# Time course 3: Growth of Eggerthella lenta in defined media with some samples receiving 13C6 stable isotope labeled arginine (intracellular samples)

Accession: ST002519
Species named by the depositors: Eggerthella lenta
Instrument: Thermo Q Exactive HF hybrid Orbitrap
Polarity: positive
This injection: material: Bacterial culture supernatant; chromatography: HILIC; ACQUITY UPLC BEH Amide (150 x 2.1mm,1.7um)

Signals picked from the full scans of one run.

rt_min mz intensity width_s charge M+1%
4.93 99.9685 4.0e4 7 - -
4.93 180.1501 3.5e4 8 - -
4.94 141.9906 6.7e4 7 - -
4.94 97.9650 5.4e4 8 - -
4.94 184.1336 3.5e4 16 - -
4.94 128.0820 5.0e4 14 - -
4.94 187.9848 4.4e4 12 - -
4.94 318.9083 4.2e4 4 - -
4.94 438.3788 3.7e4 11 - -
4.95 182.9760 1.8e5 14 - -
4.95 182.9943 1.7e5 8 - -
4.95 622.9868 8.4e4 3 - -
4.95 649.4017 7.4e4 4 - -
4.95 103.1311 5.5e4 38 - -
4.95 158.0194 5.3e4 8 - -
4.95 188.1068 3.0e4 6 - -
4.96 337.1212 4.1e4 9 - -
4.96 100.5100 3.4e4 7 - -
4.96 106.0500 3.3e4 8 - -
4.96 193.1695 3.1e4 4 - -
4.97 195.1233 9.1e4 15 - -
4.97 419.3157 9.0e4 89 - -
4.97 196.1194 7.4e4 31 - -
4.97 109.0224 6.8e4 13 - -
4.97 667.2122 6.0e4 9 - -
4.97 328.8925 5.2e4 14 - -
4.97 437.7966 4.9e4 7 - -
4.97 658.4077 4.1e4 5 - -
4.97 245.8653 3.9e4 7 - -
4.97 536.7279 3.8e4 7 - -
4.97 88.0216 3.6e4 5 - -
4.97 119.0713 3.5e4 4 - -
4.97 314.0142 3.3e4 6 - -
4.97 68.9937 3.3e4 7 - -
4.97 158.0813 2.9e4 10 - -
4.97 666.8114 2.7e4 3 - -
4.98 214.1089 2.9e5 11 - -
4.98 141.9653 2.5e5 22 - -
4.98 196.1803 2.3e5 105 - -
4.98 182.9943 2.1e5 10 - -
4.98 141.9530 2.1e5 9 - -
4.98 198.1961 9.9e4 17 - -
4.98 60.0575 8.4e4 3 - -
4.98 209.9459 6.3e4 76 - -
4.98 144.9886 4.7e4 7 - -
4.98 272.9025 3.6e4 4 - -
4.98 218.0911 3.5e4 9 - -
4.98 97.9325 2.9e4 11 - -
4.99 214.0668 1.5e5 3 - -
4.99 98.0136 8.9e4 28 - -
4.99 675.8176 7.4e4 3 - -
4.99 196.2216 7.3e4 8 - -
4.99 667.0121 6.4e4 6 - -
4.99 183.0321 5.3e4 11 - -
4.99 219.0481 5.2e4 17 - -
4.99 394.3526 4.6e4 3 - -
4.99 179.0642 3.8e4 13 - -
4.99 75.1027 3.3e4 7 - -
5.00 141.9889 6.0e4 21 - -
5.00 183.0298 5.6e4 21 - -
5.00 200.1848 2.6e4 3 - -
5.01 343.2956 1.6e5 6 - -
5.01 182.9777 1.6e5 6 - -
5.01 214.1191 1.1e5 12 - -
5.01 214.1321 4.7e4 4 - -
5.01 93.0403 3.4e4 5 - -
5.01 117.1103 3.2e4 7 - -
5.01 141.9745 2.6e4 7 - -
5.02 684.6229 4.1e4 7 - -
5.02 184.1446 3.6e4 7 - -
5.02 145.9794 3.5e4 11 - -
5.04 88.1121 1.9e5 61 - -
5.04 182.1538 6.1e4 9 - -
5.04 74.1086 5.2e4 22 - -
5.04 195.9936 4.0e4 13 - -
5.04 223.0544 3.9e4 3 - -
5.04 107.5174 3.9e4 5 - -
5.04 114.9352 3.9e4 6 - -
5.04 156.1385 3.8e4 13 - -
5.04 149.0235 3.5e4 6 - -
5.04 201.8654 3.1e4 6 - -
5.04 203.1254 2.8e4 5 - -
5.05 100.9321 2.4e5 17 - -
5.05 111.0918 2.0e5 158 - -
5.05 99.0138 1.3e5 16 - -
5.05 141.9678 9.1e4 11 - -
5.05 182.9992 7.3e4 14 - -
5.05 658.2073 6.2e4 7 - -
5.05 140.9667 5.9e4 17 - -
5.05 200.1641 5.5e4 25 - -
5.05 194.1180 4.7e4 21 - -
5.05 142.0003 4.1e4 68 - -
5.05 711.2398 3.7e4 6 - -
5.05 99.9691 3.1e4 8 - -
5.05 225.2041 3.0e4 9 - -
5.06 214.1122 2.6e5 8 - -
5.06 74.0981 2.3e5 3 - -
5.06 196.1834 1.1e5 66 - -
5.06 196.1513 8.9e4 9 - -
5.06 693.4277 4.7e4 6 - -
5.07 198.1768 2.6e5 10 - -
5.07 693.6287 5.9e4 7 - -
5.07 610.3801 5.0e4 3 - -
5.07 200.0746 4.4e4 14 - -
5.07 100.5101 4.2e4 14 - -
5.08 113.1636 1.4e5 6 - -
5.08 183.9849 1.1e5 6 - -
5.08 241.2281 5.3e4 3 - -
5.08 141.9695 5.1e4 3 - -
5.08 360.8207 2.8e4 7 - -
5.08 160.0311 2.7e4 5 - -
5.09 214.1086 3.1e5 3 - -
5.09 197.1681 9.3e4 13 - -
5.09 198.1940 7.5e4 17 - -
5.09 624.8885 5.0e4 5 - -
5.09 214.1378 4.6e4 5 - -
5.09 96.0808 3.9e4 74 - -
5.09 176.1438 2.9e4 5 - -
5.09 89.5068 2.8e5 37 - -
5.09 163.9906 1.2e5 45 - -
5.09 96.9610 1.1e5 15 - -
5.09 277.8602 6.2e4 111 - -
5.09 208.1698 5.1e4 4 - -
5.09 214.1326 4.9e4 2 - -
5.09 132.0991 4.0e4 6 - -
5.09 111.0554 3.8e4 5 - -
5.09 98.9658 2.9e4 5 - -
5.10 145.1052 3.8e4 9 - -
5.11 214.0367 1.3e5 4 - -
5.11 632.3936 5.1e4 5 - -
5.11 213.9741 5.0e4 14 - -
5.11 215.1508 3.8e4 16 - -
5.11 394.3524 3.3e4 13 - -
5.11 210.1847 3.1e4 4 - -
5.12 76.0394 6.9e4 4 - -
5.12 602.8749 6.8e4 4 - -
5.12 154.9670 4.2e4 27 - -
5.12 146.0965 3.8e4 11 - -
5.12 132.0657 2.8e4 6 - -
5.13 97.5144 1.5e5 34 - -
5.13 98.9614 1.3e5 11 - -
5.13 214.9773 9.2e4 23 - -
5.13 196.1523 7.1e4 6 - -
5.13 226.1921 4.1e4 3 - -
5.13 276.8972 3.9e4 6 - -
5.13 143.9811 3.2e4 8 - -
5.13 119.0713 2.9e4 5 - -
5.13 179.0643 2.9e4 7 - -
5.14 214.0300 3.0e5 19 1 13
5.14 141.9526 1.6e5 7 - -
5.14 184.5399 7.7e4 16 - -
5.14 218.0911 6.0e4 13 - -
5.14 122.9641 4.8e4 19 - -
5.14 197.0016 4.8e4 7 - -
5.14 272.9029 4.0e4 6 - -
5.14 318.9084 3.7e4 9 - -
5.14 198.2362 3.4e4 8 - -
5.15 87.0041 1.0e5 33 - -
5.15 632.2273 3.7e4 5 - -
5.15 300.2022 3.1e4 10 - -
5.15 89.0710 2.9e4 7 - -
5.16 233.1219 6.7e4 54 - -
5.16 220.1703 5.8e4 62 - -
5.16 223.0543 4.6e4 31 - -
5.16 313.9289 4.3e4 23 - -
5.16 177.9799 3.3e4 10 - -
5.16 400.8215 3.1e4 4 - -
5.16 140.1265 2.8e4 6 - -
5.16 88.9684 2.8e4 6 - -
5.17 215.1049 1.2e5 11 - -
5.17 60.0576 1.1e5 14 - -
5.17 196.1558 8.4e4 11 - -
5.17 214.2107 7.0e4 19 - -
5.17 196.2189 6.4e4 21 - -
5.17 336.8028 4.4e4 8 - -
5.17 371.3156 4.2e4 27 - -
5.17 542.7003 3.9e4 13 - -
5.17 438.3788 3.6e4 10 - -
5.17 141.9460 3.2e4 5 - -
5.17 106.0862 2.8e4 7 - -
5.19 89.1073 3.3e4 9 - -
5.20 197.1655 2.9e4 9 - -
5.20 201.9763 2.8e4 2 - -
5.21 99.0138 1.1e5 6 - -
5.22 73.0649 3.1e5 41 - -
5.22 158.0349 4.7e4 11 - -
5.22 217.0829 2.9e4 5 - -
5.22 133.9601 2.8e4 4 - -
5.23 198.1953 7.3e4 12 - -
5.23 258.8857 3.3e4 5 - -
5.24 182.9759 1.2e5 17 - -
5.24 197.1679 1.2e5 16 - -
5.24 130.0500 8.9e4 70 - -
5.24 182.9994 3.8e4 18 - -
5.24 108.0445 2.9e4 9 - -
5.24 437.1779 2.6e4 6 - -
5.25 101.0962 6.5e4 50 - -
5.25 198.1938 5.2e4 4 - -
5.25 141.9690 4.2e4 4 - -
5.25 145.9794 3.4e4 14 - -
